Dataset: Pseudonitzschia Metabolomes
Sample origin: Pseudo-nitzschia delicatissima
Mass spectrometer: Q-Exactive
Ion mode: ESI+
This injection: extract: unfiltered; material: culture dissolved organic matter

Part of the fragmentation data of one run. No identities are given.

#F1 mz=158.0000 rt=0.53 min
78.997 6
97.008 47
100.024 2
102.022 3
106.992 36
111.968 2
121.958 3
123.955 7
125.003 100
128.019 6
129.020 1
129.979 1
130.017 5
139.924 2
141.966 2
146.030 1
148.018 2
158.003 1

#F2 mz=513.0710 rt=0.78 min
114.056 3
115.063 5
116.071 2
128.071 2
130.086 6
144.065 3
174.076 7
208.980 100
216.112 2
260.101 6
310.028 4
324.043 10
340.040 2
354.018 5
368.034 13
382.048 10
469.080 3
513.070 5

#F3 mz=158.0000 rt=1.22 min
78.997 6
97.008 44
98.060 1
106.992 35
111.968 1
112.076 3
112.112 2
125.003 100
140.071 2
148.018 2
158.003 1

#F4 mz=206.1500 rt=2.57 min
91.054 9
114.091 1
118.065 3
119.069 8
132.081 1
133.084 4
143.069 1
144.081 2
145.084 12
146.060 18
147.064 65
160.095 7
171.064 4
188.071 3
189.074 100

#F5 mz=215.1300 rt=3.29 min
123.081 1
142.065 2
169.076 100
197.071 2

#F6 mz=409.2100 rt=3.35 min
81.071 1
109.065 1
178.999 4
213.091 1
241.123 1
271.098 1
299.092 1
319.083 4
327.122 1
345.099 2
345.137 1
363.114 2
373.099 1
373.146 13
391.112 1
391.150 4
391.194 82
409.205 100

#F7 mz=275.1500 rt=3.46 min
81.070 1
83.049 1
85.029 3
86.097 1
93.070 1
95.049 1
109.065 1
132.102 3
145.086 2
198.076 2
207.065 1
225.076 1
229.136 1
243.120 16
257.136 79
275.146 100

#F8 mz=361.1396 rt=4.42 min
84.081 18
85.084 6
178.086 9
199.125 8
200.095 9
213.104 7
227.119 15
241.098 5
255.113 52
273.123 100
283.108 45
298.229 5
301.118 52
303.141 13
315.132 12
333.145 22
343.128 16
361.143 80

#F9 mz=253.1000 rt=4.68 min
105.070 4
107.047 100
113.060 5
119.086 4
121.101 4
123.081 3
133.101 4
147.081 5
149.096 3
151.076 4
161.060 4
177.089 23
189.128 4
193.086 9
195.100 8
207.103 3
207.138 9
235.132 7

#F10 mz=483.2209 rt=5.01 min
87.044 4
95.049 3
107.086 2
119.086 2
123.080 3
137.060 2
147.081 3
181.101 2
191.069 2
193.084 16
205.086 2
227.106 2
253.105 100
271.134 2
327.159 2
447.173 3
447.342 3
483.221 14

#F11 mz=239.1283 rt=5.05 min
95.049 29
101.060 24
107.086 23
109.065 32
111.044 100
111.081 54
113.060 66
119.086 27
133.101 30
147.117 32
151.112 33
161.096 40
175.112 64
179.107 79
193.123 54
203.107 40
221.118 64
239.126 97

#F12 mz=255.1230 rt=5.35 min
107.086 64
121.102 28
125.096 79
131.086 30
135.081 29
149.096 45
153.091 78
163.076 31
177.091 69
191.107 28
191.143 33
195.102 74
205.086 29
213.113 100
219.102 28
223.097 40
237.112 53
255.121 70

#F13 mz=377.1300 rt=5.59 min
93.070 1
109.064 2
117.054 1
133.101 1
137.060 1
161.096 1
163.112 1
179.069 1
183.063 2
193.084 1
221.078 2
285.148 1
309.128 1
313.140 1
341.158 32
345.109 2
359.148 2
377.132 100

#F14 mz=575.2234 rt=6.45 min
89.042 6
139.016 7
201.036 2
377.193 3
415.156 1
429.174 65
457.171 1
521.238 3
539.247 100
575.219 14

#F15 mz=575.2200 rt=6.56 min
89.042 4
125.000 2
139.015 4
187.020 2
201.035 1
259.079 3
331.100 3
377.194 3
415.157 16
429.174 25
455.190 9
469.206 3
521.235 10
539.247 100
575.222 65

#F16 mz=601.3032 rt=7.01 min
89.042 13
89.060 5
91.055 4
103.076 3
115.075 4
131.086 4
133.086 3
139.016 24
149.096 3
164.071 4
169.123 9
184.074 9
201.035 9
319.123 4
357.182 100
478.234 5
565.257 3
601.300 32

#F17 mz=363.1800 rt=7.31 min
81.070 12
93.070 11
97.065 8
105.070 10
107.086 13
109.101 10
123.081 10
135.081 22
151.076 15
191.070 48
229.123 24
247.133 49
265.144 9
266.151 9
275.162 23
317.171 10
345.169 20
363.178 100

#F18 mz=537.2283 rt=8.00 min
75.027 3
81.070 3
89.042 100
107.053 27
111.044 6
125.000 15
137.060 36
147.117 3
161.096 3
187.019 10
203.180 5
231.175 7
249.185 5
277.180 21
295.190 12
351.217 14
457.198 3
537.228 8

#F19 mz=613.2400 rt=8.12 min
79.054 5
81.070 3
89.042 100
91.054 5
93.070 5
104.107 9
105.070 4
107.053 22
117.070 3
125.000 32
131.086 5
143.086 3
155.085 3
181.026 4
184.074 22
185.077 3
187.019 15
409.213 5

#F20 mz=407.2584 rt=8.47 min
81.070 12
93.070 17
95.049 24
105.070 22
107.086 15
119.086 16
131.086 11
143.086 16
145.101 20
151.075 16
157.102 20
159.117 15
161.097 11
165.091 13
169.102 11
171.117 15
199.112 13
407.256 100

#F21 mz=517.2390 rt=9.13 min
79.055 3
81.070 2
89.042 88
91.054 4
93.070 3
95.086 2
98.984 4
105.070 2
107.053 1
117.070 2
119.086 2
125.000 93
129.055 1
131.086 3
145.101 1
187.019 100
331.227 4
447.348 1

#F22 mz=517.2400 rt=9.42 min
86.097 11
87.100 3
89.042 22
104.107 2
125.000 7
146.982 4
184.074 100
185.077 24
309.242 2
455.218 2
499.302 1

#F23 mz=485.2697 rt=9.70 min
81.070 4
83.086 2
85.101 4
95.086 7
97.101 2
98.984 2
109.101 4
121.068 2
123.117 2
139.016 34
177.031 5
195.042 2
201.035 3
211.206 2
213.053 6
285.242 100
405.241 14
485.271 5

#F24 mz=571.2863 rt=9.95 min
79.055 2
81.070 2
89.042 81
91.054 3
93.070 3
95.086 2
98.984 3
105.070 2
107.053 2
107.086 2
117.070 1
119.086 2
125.000 84
131.086 2
133.101 1
145.102 1
187.019 100
385.275 7

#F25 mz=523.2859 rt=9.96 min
81.070 3
83.086 1
89.042 74
93.070 1
95.086 3
98.984 3
107.053 1
109.101 2
121.101 1
125.000 79
187.019 100
337.274 12
447.348 1
523.287 2

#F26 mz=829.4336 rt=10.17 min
79.054 2
81.070 2
89.042 85
91.054 4
93.070 3
98.984 4
105.070 2
119.086 2
125.000 76
133.101 2
135.117 4
184.074 6
187.019 100
265.180 2
293.175 5
311.186 3
625.411 4
829.436 5

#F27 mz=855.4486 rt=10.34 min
79.054 2
89.042 95
91.038 2
91.054 4
93.070 3
98.984 5
125.000 78
131.086 2
135.117 5
139.016 3
184.074 5
187.019 100
265.180 3
293.174 8
311.185 4
635.270 5
651.427 4
855.449 8

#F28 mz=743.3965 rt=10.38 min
79.055 3
81.070 4
89.042 76
91.054 3
93.070 4
95.085 3
98.984 3
105.070 3
107.086 4
119.086 4
125.000 71
135.117 5
139.016 4
184.074 14
187.019 100
217.144 3
557.387 3
743.403 11

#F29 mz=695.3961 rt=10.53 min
81.070 3
89.042 71
93.070 3
95.086 2
97.065 2
98.984 3
107.086 2
121.101 2
125.000 62
135.117 6
153.128 3
187.019 100
213.112 2
217.144 3
255.159 3
311.258 2
509.385 9
695.400 6

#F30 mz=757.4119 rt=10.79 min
79.055 2
81.070 2
89.042 78
91.054 2
93.070 2
95.086 2
98.984 3
107.086 2
125.000 71
131.086 2
135.117 5
153.128 4
184.073 3
187.019 100
231.159 3
287.185 3
571.400 6
757.411 3
